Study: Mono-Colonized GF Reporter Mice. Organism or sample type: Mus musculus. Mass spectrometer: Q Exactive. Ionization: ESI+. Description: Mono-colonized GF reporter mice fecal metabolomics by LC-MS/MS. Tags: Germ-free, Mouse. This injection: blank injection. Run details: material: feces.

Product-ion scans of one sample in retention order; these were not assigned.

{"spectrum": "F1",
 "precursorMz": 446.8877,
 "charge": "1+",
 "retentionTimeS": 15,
 "peakList": [[80.9480,14],[82.9451,6],[96.9219,100],[98.9189,27],[104.0706,2],[106.0500,4],[150.9980,3],[164.9302,7],[180.9042,13],[210.0172,4],[260.8446,2],[379.1216,4]]}

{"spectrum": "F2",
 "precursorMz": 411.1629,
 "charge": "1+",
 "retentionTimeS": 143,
 "peakList": [[64.9308,2],[78.9103,1],[86.0966,2],[132.1171,1],[147.1461,2],[183.9120,1],[184.0740,2],[199.8118,1],[223.0419,2],[249.1096,2],[312.0651,2],[313.1348,1],[411.1626,100]]}

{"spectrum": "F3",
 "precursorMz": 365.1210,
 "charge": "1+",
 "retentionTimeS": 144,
 "peakList": [[70.0654,12],[76.9078,6],[85.9775,6],[90.9766,7],[91.8893,8],[129.1026,9],[136.0761,14],[150.1357,8],[171.8751,6],[237.8767,7],[255.9563,8],[268.0644,7],[365.1211,100]]}

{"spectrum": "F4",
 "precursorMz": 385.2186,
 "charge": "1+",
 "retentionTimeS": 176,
 "peakList": [[70.0656,6],[76.0458,6],[80.9481,7],[123.0555,12],[137.0967,6],[181.0237,6],[209.8051,6],[362.7943,7],[385.2194,100]]}

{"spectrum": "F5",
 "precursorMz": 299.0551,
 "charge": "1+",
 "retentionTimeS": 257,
 "peakList": [[67.0136,5],[87.0440,9],[89.0597,18],[91.8898,7],[96.9218,11],[98.0494,6],[104.0917,5],[164.9305,9],[186.9120,9],[252.3160,7],[267.2275,7],[291.8776,7],[299.0548,100]]}
